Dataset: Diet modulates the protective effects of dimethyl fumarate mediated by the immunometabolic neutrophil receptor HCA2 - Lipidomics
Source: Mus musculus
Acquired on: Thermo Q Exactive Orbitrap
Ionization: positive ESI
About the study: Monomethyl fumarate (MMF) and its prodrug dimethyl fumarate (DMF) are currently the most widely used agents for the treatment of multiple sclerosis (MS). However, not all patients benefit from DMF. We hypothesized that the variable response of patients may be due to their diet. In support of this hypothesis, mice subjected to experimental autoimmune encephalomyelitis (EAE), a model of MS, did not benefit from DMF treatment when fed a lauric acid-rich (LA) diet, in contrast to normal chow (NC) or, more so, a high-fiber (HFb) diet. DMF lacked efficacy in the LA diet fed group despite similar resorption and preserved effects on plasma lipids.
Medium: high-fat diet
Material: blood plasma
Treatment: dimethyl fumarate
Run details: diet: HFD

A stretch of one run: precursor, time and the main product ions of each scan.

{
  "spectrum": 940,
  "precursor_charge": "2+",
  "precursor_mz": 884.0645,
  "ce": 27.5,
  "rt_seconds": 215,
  "m_z": [133.0864,155.0705,175.0968,177.1126,309.2796,310.2835,327.2029,419.2302,714.4337,1281.5957,1588.1171],
  "abundance": [36.4,3.0,3.6,9.9,100.0,6.8,3.5,3.0,3.7,4.4,4.2]
}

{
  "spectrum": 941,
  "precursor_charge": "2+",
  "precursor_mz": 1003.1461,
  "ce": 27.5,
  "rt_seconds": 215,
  "m_z": [139.4034,155.6161,159.8768,168.7993,177.1129,212.3480,234.2766,268.8965,309.2800,310.2840,951.5101,1281.3037,1830.4962],
  "abundance": [4.4,4.7,4.3,4.3,12.1,5.4,6.2,6.6,100.0,17.7,7.2,8.3,9.4]
}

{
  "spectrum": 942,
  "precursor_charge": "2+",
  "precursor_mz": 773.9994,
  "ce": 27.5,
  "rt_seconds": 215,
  "m_z": [111.0439,113.0596,131.0704,133.0864,137.0598,155.0706,175.0978,177.1127,195.1231,239.1498,243.1226,283.1764,287.1492,309.2794,309.3151,310.2837,331.1788],
  "abundance": [6.0,5.2,4.4,62.2,6.0,3.5,3.0,18.9,4.0,4.1,4.2,3.9,5.1,100.0,4.5,3.6,4.4]
}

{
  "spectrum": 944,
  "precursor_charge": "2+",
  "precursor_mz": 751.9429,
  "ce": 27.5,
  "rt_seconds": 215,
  "m_z": [109.1015,111.0445,113.0601,131.0710,133.0864,137.0601,151.0974,155.0705,175.0968,177.1126,195.1228,199.0969,239.1501,243.1230,283.1753,287.1501,309.2794,310.2822,331.1762,375.2030,415.2547],
  "abundance": [3.6,8.7,8.0,7.7,100.0,6.5,3.9,9.4,3.8,24.7,3.5,4.4,7.0,3.1,5.4,5.8,89.5,3.1,3.8,4.4,3.2]
}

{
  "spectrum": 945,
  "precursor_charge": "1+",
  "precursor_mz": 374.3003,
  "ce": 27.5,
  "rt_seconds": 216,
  "m_z": [91.9497,146.0132,149.0175,181.2228,374.3042],
  "abundance": [4.2,0.9,1.0,1.2,100.0]
}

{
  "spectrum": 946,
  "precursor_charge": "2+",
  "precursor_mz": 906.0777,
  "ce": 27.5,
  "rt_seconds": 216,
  "m_z": [133.0865,144.7833,155.0706,177.1119,208.8509,281.5469,295.9273,309.2799,310.2823,361.5149,500.5599,592.3925,679.1143,749.8819,820.6817,1256.0990,1334.9355],
  "abundance": [29.7,3.5,3.6,7.9,3.4,3.9,4.3,100.0,4.8,5.2,4.7,5.5,5.5,5.3,5.9,7.0,6.8]
}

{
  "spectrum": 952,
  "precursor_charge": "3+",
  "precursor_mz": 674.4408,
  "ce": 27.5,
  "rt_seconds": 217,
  "m_z": [155.0705,177.1124,239.1498,283.1756,309.2797,310.2828,327.2024,371.2292,614.1813,615.1928,682.9242],
  "abundance": [3.8,12.5,3.3,4.6,100.0,18.8,3.9,3.2,25.3,5.2,3.4]
}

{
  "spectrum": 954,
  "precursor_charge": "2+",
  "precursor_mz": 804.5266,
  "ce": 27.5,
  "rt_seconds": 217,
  "m_z": [133.0863,177.1126,309.2795,310.2824],
  "abundance": [30.4,7.5,100.0,4.8]
}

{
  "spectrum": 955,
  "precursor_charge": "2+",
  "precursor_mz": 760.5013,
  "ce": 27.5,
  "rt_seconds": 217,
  "m_z": [111.0445,113.0599,131.0710,133.0863,137.0603,155.0706,175.0969,177.1126,195.1234,199.0980,239.1505,243.1241,283.1775,287.1496,309.2795,310.2832,331.1768,375.2035,419.2296],
  "abundance": [6.0,4.1,4.2,53.7,5.0,4.6,4.1,16.6,4.2,3.5,3.8,3.3,3.4,4.5,100.0,4.3,3.8,3.9,3.4]
}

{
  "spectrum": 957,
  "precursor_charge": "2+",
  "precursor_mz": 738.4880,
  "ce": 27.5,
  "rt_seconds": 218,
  "m_z": [111.0445,113.0602,121.1019,131.0707,133.0863,137.0603,155.0708,175.0966,177.1125,195.1230,199.0977,221.1384,239.1502,243.1235,265.2525,283.1765,287.1502,309.2796,310.2836,327.2021,331.1767,375.2018],
  "abundance": [6.6,4.6,3.4,6.0,82.6,5.2,6.6,3.5,22.4,4.0,3.6,4.8,4.7,5.4,3.8,4.1,5.7,100.0,3.2,3.7,5.3,3.4]
}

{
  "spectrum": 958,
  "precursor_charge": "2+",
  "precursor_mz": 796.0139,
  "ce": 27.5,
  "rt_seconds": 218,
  "m_z": [111.0441,131.0703,133.0863,137.0599,177.1128,309.2795,310.2827,375.2011],
  "abundance": [3.5,3.6,37.4,3.8,10.5,100.0,4.5,3.3]
}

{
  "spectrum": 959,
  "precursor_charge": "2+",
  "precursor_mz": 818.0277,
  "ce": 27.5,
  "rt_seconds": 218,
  "m_z": [133.0864,177.1131,239.1493,283.1752,309.2795,310.2828,331.1765,463.2560],
  "abundance": [34.8,9.6,3.0,3.1,100.0,6.2,3.6,3.5]
}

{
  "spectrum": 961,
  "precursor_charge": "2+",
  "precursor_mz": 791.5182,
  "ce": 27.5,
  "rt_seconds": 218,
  "m_z": [133.0863,171.5566,175.4182,182.8978,283.2645,284.2660,309.2791,311.2925,561.8946,846.1934,1176.9916],
  "abundance": [40.2,6.4,6.5,6.3,100.0,9.6,15.6,8.9,10.6,10.1,11.0]
}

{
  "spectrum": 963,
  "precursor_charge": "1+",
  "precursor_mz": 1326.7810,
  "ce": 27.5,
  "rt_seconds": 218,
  "m_z": [91.9521,104.1072,133.0868,186.0162],
  "abundance": [100.0,52.3,56.4,25.6]
}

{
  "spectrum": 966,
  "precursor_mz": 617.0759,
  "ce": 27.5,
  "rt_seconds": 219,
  "m_z": [62.0185,89.0602,91.9514,104.1075,158.1297,177.8202,558.1683,617.0788],
  "abundance": [5.4,8.8,17.3,4.8,5.8,4.8,100.0,12.3]
}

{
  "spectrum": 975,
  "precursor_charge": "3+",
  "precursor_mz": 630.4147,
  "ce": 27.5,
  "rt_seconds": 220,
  "m_z": [133.0862,155.0912,164.4738,177.1125,237.1393,262.3848,283.1767,309.2795,310.2830,328.5396,342.4855,603.1689,1592.3436],
  "abundance": [44.2,5.2,7.2,11.7,8.0,8.0,7.9,100.0,22.1,6.7,8.0,13.1,10.1]
}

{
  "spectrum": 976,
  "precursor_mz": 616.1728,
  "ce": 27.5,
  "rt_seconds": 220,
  "m_z": [61.9067,87.0445,89.0600,91.9514,133.0866,309.2805,513.1964,557.1658,616.1789],
  "abundance": [1.3,1.3,2.9,2.3,2.1,2.4,1.1,30.4,100.0]
}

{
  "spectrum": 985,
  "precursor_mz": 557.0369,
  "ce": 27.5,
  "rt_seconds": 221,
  "m_z": [91.9542,104.1073,181.9418,184.0746,202.0936],
  "abundance": [22.5,100.0,10.8,18.0,10.8]
}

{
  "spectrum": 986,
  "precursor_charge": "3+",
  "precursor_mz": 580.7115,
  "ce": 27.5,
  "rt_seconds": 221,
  "m_z": [133.0857,150.2837,162.8905,184.0736,234.7769,254.0677,309.2803,314.7488,412.2201,715.6284,885.4495,1070.8782,1184.1199],
  "abundance": [27.4,30.5,27.1,100.0,34.7,33.4,93.0,35.0,40.8,43.6,46.2,48.6,53.8]
}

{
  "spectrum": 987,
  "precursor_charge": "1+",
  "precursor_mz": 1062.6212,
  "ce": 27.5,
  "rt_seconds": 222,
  "m_z": [89.0603,91.9497,133.0867,450.1738,605.2792],
  "abundance": [100.0,62.1,77.1,19.8,21.0]
}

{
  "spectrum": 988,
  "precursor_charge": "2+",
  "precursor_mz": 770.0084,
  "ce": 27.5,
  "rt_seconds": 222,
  "m_z": [106.5790,133.0865,222.4010,233.2059,271.3652,283.2639,351.3522,805.3951,1157.0018],
  "abundance": [14.1,43.8,12.7,14.4,15.3,100.0,15.2,14.4,16.6]
}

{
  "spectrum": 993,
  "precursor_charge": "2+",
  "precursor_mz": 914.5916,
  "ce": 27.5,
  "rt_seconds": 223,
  "m_z": [133.0863,177.1130,283.1745,307.2659,309.2798,309.3151,310.2822,311.2972,327.2031,566.3588,698.7719,730.0814,779.0504,909.3812,1078.1686,1250.8042,1618.5732],
  "abundance": [34.1,8.2,3.7,4.3,100.0,5.6,3.7,12.2,3.7,4.2,3.4,3.6,4.1,4.3,4.6,3.9,4.5]
}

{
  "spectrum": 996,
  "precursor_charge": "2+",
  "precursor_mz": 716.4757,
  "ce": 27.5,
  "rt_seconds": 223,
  "m_z": [99.0443,111.0445,131.0709,133.0864,137.0603,155.0710,175.0976,177.1128,184.0744,195.1233,243.1239,287.1509,309.2797,310.2822,331.1756,375.1998],
  "abundance": [3.4,4.4,3.7,40.7,5.5,3.3,3.3,14.4,5.6,4.0,4.8,4.0,100.0,5.5,4.4,3.6]
}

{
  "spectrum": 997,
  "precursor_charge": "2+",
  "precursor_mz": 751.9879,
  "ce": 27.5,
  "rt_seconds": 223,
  "m_z": [111.0449,113.0604,131.0710,133.0864,155.0715,177.1130,243.1235,309.2796,327.2042,450.2044],
  "abundance": [4.5,4.1,5.8,47.7,4.1,12.1,4.4,100.0,3.1,3.0]
}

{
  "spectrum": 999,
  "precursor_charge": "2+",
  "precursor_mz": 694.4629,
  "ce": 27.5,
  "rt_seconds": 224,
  "m_z": [99.0443,104.7555,127.8656,133.0865,133.2794,146.5332,177.1127,178.7573,184.0738,283.1733,309.2793,310.2827,370.8374,782.5643,1285.9764],
  "abundance": [5.7,5.0,5.5,57.4,4.7,5.3,14.8,5.2,10.7,7.2,100.0,8.4,5.4,7.1,6.6]
}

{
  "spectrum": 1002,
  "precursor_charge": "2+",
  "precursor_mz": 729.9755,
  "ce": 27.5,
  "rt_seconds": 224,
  "m_z": [111.0449,131.0711,133.0863,137.0607,155.0712,177.1132,184.0741,195.1241,239.1517,243.1251,283.1769,287.1498,309.2796,309.3146,331.1780,375.2033],
  "abundance": [6.3,5.1,45.9,4.9,5.1,12.9,5.4,3.0,3.0,6.0,4.6,4.6,100.0,5.2,3.3,3.4]
}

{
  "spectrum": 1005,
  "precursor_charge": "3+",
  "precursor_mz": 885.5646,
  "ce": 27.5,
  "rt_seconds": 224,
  "m_z": [187.6573,210.2390,272.0439,309.2802,310.2841,311.2954,312.2957,411.9736,937.7697,1073.3750],
  "abundance": [20.8,17.0,16.5,94.7,29.4,100.0,25.5,19.4,26.3,26.3]
}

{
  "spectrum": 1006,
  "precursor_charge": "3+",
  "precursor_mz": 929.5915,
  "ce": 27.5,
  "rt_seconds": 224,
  "m_z": [206.2085,242.3536,257.5290,309.2775,310.2812,311.2951,323.0666,347.7803,356.5143,400.1909,683.1302,893.4208,1403.1519,2033.2719],
  "abundance": [12.4,14.6,14.8,48.4,19.2,100.0,15.5,18.6,18.2,19.1,18.2,21.1,23.2,25.1]
}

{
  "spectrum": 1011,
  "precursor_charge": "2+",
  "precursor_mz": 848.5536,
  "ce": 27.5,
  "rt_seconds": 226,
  "m_z": [133.0864,177.1127,309.2796,310.2831],
  "abundance": [25.5,7.6,100.0,5.4]
}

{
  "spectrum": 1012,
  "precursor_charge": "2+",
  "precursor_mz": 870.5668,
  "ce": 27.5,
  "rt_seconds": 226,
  "m_z": [131.0702,133.0864,137.0603,177.1131,307.2644,309.2794,309.3147,310.2834,311.2947],
  "abundance": [3.8,33.2,3.2,10.7,4.7,100.0,4.0,3.6,13.4]
}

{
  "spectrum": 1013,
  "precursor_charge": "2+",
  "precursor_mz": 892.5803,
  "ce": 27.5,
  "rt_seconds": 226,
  "m_z": [133.0863,137.0594,148.4411,175.0976,177.1118,193.6277,226.9619,283.1756,309.2794,310.2820,402.4478,419.2304,537.5959,783.9841],
  "abundance": [26.5,3.1,3.1,4.0,12.9,3.2,3.7,3.5,100.0,5.5,3.9,3.9,4.1,5.1]
}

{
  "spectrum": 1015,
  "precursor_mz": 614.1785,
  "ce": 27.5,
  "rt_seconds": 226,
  "m_z": [89.0598,91.9489,91.9544,146.9821,329.9383,487.2783,506.9424,546.3433,555.1686,614.1823],
  "abundance": [13.2,19.9,14.1,23.7,10.6,23.0,12.2,13.7,27.5,100.0]
}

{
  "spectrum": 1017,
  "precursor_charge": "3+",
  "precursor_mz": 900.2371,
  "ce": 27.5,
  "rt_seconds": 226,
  "m_z": [267.6825,299.2489,311.2953,2649.2737],
  "abundance": [11.3,13.0,100.0,23.1]
}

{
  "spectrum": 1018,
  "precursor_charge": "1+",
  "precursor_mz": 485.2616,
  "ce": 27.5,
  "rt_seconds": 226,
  "m_z": [60.9562,63.8874,91.9504,104.1075,181.7934,374.9981,485.2645],
  "abundance": [33.8,29.9,100.0,70.8,34.9,34.9,71.7]
}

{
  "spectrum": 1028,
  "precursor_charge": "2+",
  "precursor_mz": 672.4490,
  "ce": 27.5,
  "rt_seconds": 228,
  "m_z": [118.6658,125.5800,133.0867,142.3965,146.9827,153.2340,153.9117,154.4141,166.8871,177.1135,184.0734,206.7351,309.2802,354.8922,487.2806,489.3574,546.3508,613.3511,696.7953,699.0040,921.8481],
  "abundance": [5.7,6.3,18.5,5.8,21.5,5.7,6.2,5.6,5.9,7.6,28.4,6.4,38.8,6.1,14.6,100.0,8.4,54.0,6.2,7.4,7.6]
}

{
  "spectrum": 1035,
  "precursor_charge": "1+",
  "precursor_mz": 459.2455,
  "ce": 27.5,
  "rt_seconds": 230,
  "m_z": [91.9504,114.0672,381.3525,459.2470],
  "abundance": [100.0,50.2,47.4,83.3]
}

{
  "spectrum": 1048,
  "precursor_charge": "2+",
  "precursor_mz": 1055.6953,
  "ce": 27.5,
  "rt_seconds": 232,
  "m_z": [146.9816,195.9486,213.0171,226.2963,237.8582,341.3062,342.3886,459.2518,473.2688,487.2818,488.2855,532.3400,546.3574,758.4978],
  "abundance": [35.4,11.6,12.9,13.2,14.1,29.3,12.9,28.9,58.3,100.0,15.1,50.7,97.7,17.6]
}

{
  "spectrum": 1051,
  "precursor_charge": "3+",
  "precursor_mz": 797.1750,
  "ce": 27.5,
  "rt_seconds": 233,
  "m_z": [177.1118,184.0732,219.2743,309.2790,310.2842,311.2957,601.6365,933.9727,1465.7159],
  "abundance": [18.4,30.1,19.7,64.7,24.5,100.0,32.6,33.3,30.2]
}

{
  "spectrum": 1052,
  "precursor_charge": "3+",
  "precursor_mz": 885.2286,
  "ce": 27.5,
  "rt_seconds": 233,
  "m_z": [220.0167,245.8367,309.2790,310.2826,311.2960,395.4882,432.7174,510.2649,752.3210,843.3707,960.5049,1158.0532,2135.2034],
  "abundance": [18.4,18.9,54.4,21.2,100.0,22.3,26.9,27.7,24.1,25.4,25.6,35.1,33.5]
}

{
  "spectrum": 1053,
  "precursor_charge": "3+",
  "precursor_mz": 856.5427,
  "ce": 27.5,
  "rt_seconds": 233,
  "m_z": [177.1127,184.0738,216.9628,309.2778,311.2954,312.3004,483.8236,1334.5950],
  "abundance": [13.2,25.5,15.3,19.3,100.0,19.6,17.8,25.6]
}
